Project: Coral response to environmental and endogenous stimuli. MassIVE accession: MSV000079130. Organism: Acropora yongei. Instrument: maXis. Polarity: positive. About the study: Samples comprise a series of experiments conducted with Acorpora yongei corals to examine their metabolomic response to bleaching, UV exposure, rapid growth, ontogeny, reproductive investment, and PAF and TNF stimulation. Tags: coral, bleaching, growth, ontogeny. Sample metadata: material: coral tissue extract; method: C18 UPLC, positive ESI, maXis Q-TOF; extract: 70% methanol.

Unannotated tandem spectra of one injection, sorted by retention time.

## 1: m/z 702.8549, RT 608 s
158.9633 25
198.9584 9
226.9508 100
294.9380 12
295.1150 5
362.9305 25
364.9337 5
368.8726 6
430.9072 10
573.5417 6

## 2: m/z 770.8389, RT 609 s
158.9599 19
226.9511 100
228.9673 10
265.9695 14
277.1817 12
294.9421 22
349.2794 9
362.9244 46
430.9157 50
498.8941 20

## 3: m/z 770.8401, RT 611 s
158.9605 11
226.9511 100
266.1140 10
294.9336 25
336.9306 13
352.3732 9
362.9275 62
430.9108 67
498.9007 12
634.8803 10

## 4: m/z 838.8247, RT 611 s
226.9518 69
294.9391 25
295.9428 13
362.9263 38
363.9362 13
430.9143 100
431.9102 13
498.9039 12
498.9647 12
566.8890 12

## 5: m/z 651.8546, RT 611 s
158.9646 20
175.9614 15
200.9598 18
226.9488 100
242.9236 15
243.9320 24
285.1121 15
309.8832 15
310.9316 26
311.9231 17

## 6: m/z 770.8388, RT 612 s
158.9639 17
226.9514 100
294.9392 29
362.9275 40
363.9254 8
430.9124 34
431.9183 12
498.8966 13
499.9029 8
634.9100 7

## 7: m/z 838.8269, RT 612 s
158.9627 17
159.9665 11
226.9525 99
270.9731 11
294.9427 15
362.9247 71
404.9190 18
430.9102 100
472.8905 13
498.8992 53

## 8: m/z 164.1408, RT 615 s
93.0703 13
120.0822 17
121.0876 11
122.0889 11
134.0964 71
135.1030 100
148.1118 26
149.1194 22
150.1224 10
164.1446 15

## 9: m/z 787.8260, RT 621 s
200.9518 19
226.9509 100
242.9205 24
243.9392 19
275.1331 20
294.9391 33
362.9211 32
445.0316 24
447.9046 30
514.8796 27

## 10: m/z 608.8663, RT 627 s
158.9599 20
200.9527 64
205.0673 21
226.9498 45
270.9775 51
336.9246 100
337.9789 27
362.9230 27
404.9174 47
430.9313 33

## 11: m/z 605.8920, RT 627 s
135.0008 12
158.9625 15
174.9422 13
200.9522 100
226.9530 54
243.9446 13
265.9570 21
437.2601 17
560.8237 13
603.3859 22

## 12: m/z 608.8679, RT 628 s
129.9876 11
158.9669 20
197.9739 12
200.9516 100
201.9588 11
226.9473 18
265.9610 12
270.9720 20
331.3026 9
605.4526 10

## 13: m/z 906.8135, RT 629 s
158.9646 25
226.9502 59
362.9275 73
430.9137 100
431.9131 29
432.9239 28
498.8967 92
566.8845 28
634.8664 42
739.7789 19

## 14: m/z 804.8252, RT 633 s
147.0054 14
158.9604 14
226.9520 100
294.9298 13
362.9245 38
430.9149 26
461.9701 13
468.9083 14
469.9259 15
702.9276 17

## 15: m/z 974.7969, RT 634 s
158.9621 48
226.9531 54
265.9612 24
362.9252 28
430.9189 85
498.9035 45
566.8851 100
634.8807 35
702.9182 16
906.8057 20

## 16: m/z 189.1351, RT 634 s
120.0795 18
130.0640 18
132.0734 17
134.0964 100
135.1046 23
149.1190 47
173.1069 15
174.0914 14
174.1220 31
175.1196 20

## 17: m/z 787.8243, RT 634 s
158.9620 31
226.9512 100
243.9428 41
354.8803 26
362.9253 34
378.9048 33
379.9100 37
447.8987 30
666.8433 28
744.8348 25

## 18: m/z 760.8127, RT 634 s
150.1298 16
226.9506 100
242.9203 16
243.9450 16
270.9756 16
404.9068 32
420.8843 16
421.9037 29
494.5660 18
750.8301 17

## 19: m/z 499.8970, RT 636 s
90.9798 16
158.9633 100
159.9650 15
184.8856 7
226.9503 81
227.9547 10
252.8808 9
281.1267 8
297.1039 8
428.7504 9

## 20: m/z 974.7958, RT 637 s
200.9475 18
226.9522 53
362.9284 23
404.9185 18
430.9151 100
498.9060 73
566.8847 44
634.8876 29
635.8563 17
702.8611 20

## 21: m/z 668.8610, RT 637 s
158.9631 41
216.9243 15
226.9492 100
294.9392 16
362.9329 27
409.3356 14
430.9165 18
566.8690 16
567.8970 13
634.8792 22

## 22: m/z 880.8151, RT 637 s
226.9512 100
362.9253 44
401.9355 29
498.9028 27
540.8932 45
541.8992 24
608.8729 52
676.8717 43
744.8448 30
746.8886 25

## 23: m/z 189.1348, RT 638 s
133.0801 17
134.0967 100
135.0999 27
145.0864 17
148.1118 18
149.1193 22
158.0944 15
160.1087 31
172.1173 13
174.1135 17

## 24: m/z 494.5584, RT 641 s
158.9598 3
200.9545 3
220.9283 3
242.2981 3
265.1375 3
270.3115 5
357.1408 3
357.3740 3
421.2143 4
494.5639 100

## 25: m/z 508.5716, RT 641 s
107.9666 53
134.9987 59
157.0799 49
158.9627 58
220.9321 56
226.9458 100
226.9699 54
265.9709 55
270.3248 57
309.0637 52

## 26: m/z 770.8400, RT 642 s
158.9637 17
226.9519 100
227.9546 8
228.9551 11
244.9782 7
261.0896 11
294.9400 19
362.9254 54
430.9164 42
498.9054 20

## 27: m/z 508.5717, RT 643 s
129.9892 7
158.9688 10
217.9341 10
226.9570 12
230.9287 8
267.0237 8
301.2143 9
366.9598 9
371.1692 8
508.5791 100

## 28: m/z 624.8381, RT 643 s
158.9666 46
200.9506 22
216.9245 21
217.9370 19
226.9508 100
340.3565 25
375.9927 17
503.9290 22
558.4883 27
603.7454 18

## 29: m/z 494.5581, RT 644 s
158.9684 7
209.0850 5
216.9210 6
220.9352 7
226.9484 7
242.2827 4
275.0464 4
449.1498 4
491.3945 4
494.5652 100

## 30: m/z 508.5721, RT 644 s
129.9842 78
174.9533 76
175.9471 61
198.9547 67
202.9437 100
239.9573 61
243.9444 64
275.0464 72
371.1603 62
373.1375 66

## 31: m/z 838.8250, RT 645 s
158.9650 22
226.9502 78
265.9705 9
294.9374 15
362.9262 69
430.9161 100
431.9163 21
498.9032 38
566.8872 20
770.8511 13

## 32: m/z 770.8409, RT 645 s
158.9639 11
226.9503 100
261.0858 8
294.9354 27
295.9428 8
362.9267 73
363.9278 8
427.9551 9
430.9133 47
498.9055 12

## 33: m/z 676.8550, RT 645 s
200.9482 25
226.9524 41
242.9261 16
265.9601 22
270.9778 22
336.9273 100
404.9219 50
430.9092 19
447.8935 25
472.9061 40

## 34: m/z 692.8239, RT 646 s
158.9637 21
200.9501 26
216.9203 44
226.9517 100
294.9500 20
336.9274 19
352.8981 28
353.9183 16
362.9224 22
404.9093 22

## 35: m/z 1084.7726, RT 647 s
158.9600 19
226.9515 100
242.9327 18
430.9142 59
469.9159 18
566.8781 18
579.8492 19
676.8810 25
741.8777 32
814.8680 21

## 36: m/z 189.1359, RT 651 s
107.0873 15
120.9620 15
134.0948 100
145.0885 14
148.1083 28
149.1188 33
150.1271 37
154.0638 15
159.0939 29
173.1052 14

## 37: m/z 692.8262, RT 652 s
200.9521 26
226.9504 100
294.9399 26
352.8958 46
362.9234 47
404.9099 26
420.8860 53
422.8817 28
424.8985 31
498.9101 33

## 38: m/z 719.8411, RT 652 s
158.9625 34
200.9529 28
226.9491 100
242.9269 37
310.9246 26
311.0185 20
311.9388 26
362.9253 71
469.9138 18
694.8089 20

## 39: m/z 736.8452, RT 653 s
135.0008 17
175.0324 18
226.9511 100
336.9335 18
362.9236 45
430.9126 86
462.9025 21
566.8912 18
634.8696 20
702.8657 18

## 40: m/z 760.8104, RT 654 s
158.9672 28
200.9485 21
226.9503 100
265.9637 18
352.8967 27
354.8997 25
362.9214 24
420.8825 36
430.9108 23
608.8866 27

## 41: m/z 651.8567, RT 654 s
158.9624 24
159.9888 12
175.9499 14
200.9462 12
226.9494 100
243.9410 13
265.9673 28
270.9791 13
320.8770 12
585.5940 13

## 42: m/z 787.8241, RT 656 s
158.9625 43
226.9502 34
362.9234 45
430.9084 33
447.9049 100
448.9103 21
488.8797 23
515.8867 30
566.8923 26
651.8732 24

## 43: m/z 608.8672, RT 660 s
158.9637 29
200.9529 73
226.9493 79
265.9605 65
336.9274 100
338.9325 21
362.9347 47
404.9149 59
447.9110 23
472.8956 21

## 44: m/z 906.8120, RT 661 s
226.9488 58
294.9348 32
362.9241 33
430.9191 75
498.9024 69
566.8958 93
634.8823 100
702.8565 68
728.7934 21
770.8651 30

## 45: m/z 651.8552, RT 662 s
129.9867 19
158.9622 29
200.9514 23
226.9507 100
241.0502 20
242.9295 23
243.9492 18
265.9510 19
322.1690 19
415.3244 19

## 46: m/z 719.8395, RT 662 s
158.9649 25
226.9519 100
242.9269 27
243.9416 21
310.9240 26
378.9096 30
379.9160 25
413.2868 18
432.9266 26
465.2068 20

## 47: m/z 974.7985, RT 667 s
158.9654 79
226.9501 89
227.9561 20
362.9283 26
430.9170 79
498.9014 93
499.9126 20
566.8913 100
634.8785 52
824.9402 21

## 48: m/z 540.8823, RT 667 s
129.9886 15
132.9881 16
158.9684 42
173.0747 15
200.9540 100
218.9201 16
265.9578 24
269.0674 15
319.2693 53
411.0544 16

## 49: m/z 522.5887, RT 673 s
200.9538 9
209.9701 8
226.9496 16
241.1001 10
265.9582 9
275.1629 10
298.9150 9
386.1791 9
463.1349 10
522.5959 100

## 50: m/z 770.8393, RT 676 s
158.9621 8
226.9530 100
294.9382 18
362.9252 59
363.9368 11
364.9441 5
430.9170 31
498.9025 9
566.8965 7
636.8835 5

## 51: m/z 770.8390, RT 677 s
158.9646 6
184.0640 7
226.9499 100
227.9570 5
258.0082 5
294.9372 14
298.9216 5
362.9261 37
430.9135 35
499.9168 7

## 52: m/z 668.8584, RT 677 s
158.9658 26
226.9505 100
294.9393 13
362.9277 36
430.9080 31
431.9164 17
462.8603 14
566.8967 24
572.8784 15
634.8615 14

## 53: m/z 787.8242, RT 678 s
158.9658 22
226.9505 100
243.9427 26
294.9358 23
362.9301 38
378.9142 24
446.8949 23
449.9105 23
488.8668 30
522.6029 38

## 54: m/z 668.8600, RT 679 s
158.9668 16
226.9511 100
229.9580 12
294.9355 14
362.9281 24
404.9166 12
430.9108 56
498.8935 29
515.8849 10
601.5101 12

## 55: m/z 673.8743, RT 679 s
158.9635 29
200.9532 52
226.9508 100
227.9563 16
265.9606 48
336.9237 58
393.2899 17
402.9614 18
404.9267 17
437.1761 16

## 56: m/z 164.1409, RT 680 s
103.0488 6
120.0796 27
121.0898 11
134.0952 81
135.1038 100
136.1083 19
139.1015 7
148.1126 19
149.1190 16
150.1129 6

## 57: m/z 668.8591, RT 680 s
158.9624 18
200.9501 19
226.9522 100
265.9589 10
294.9530 17
362.9273 61
394.8764 15
430.9134 40
498.8984 16
566.8912 18

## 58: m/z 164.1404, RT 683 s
94.0655 11
118.0641 12
120.0825 22
134.0638 12
134.0949 94
135.1038 100
136.1078 36
148.1115 15
149.1198 39
164.1424 20

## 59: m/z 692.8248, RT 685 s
90.9798 23
136.0039 22
200.9495 22
216.9233 39
226.9505 100
243.9477 21
352.8843 27
352.9119 23
353.0974 21
420.8951 26

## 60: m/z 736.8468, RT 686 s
158.9597 33
226.9526 100
362.9235 47
430.9091 42
464.8856 22
498.8961 20
567.8802 22
634.8750 18
667.4793 20
702.8638 21
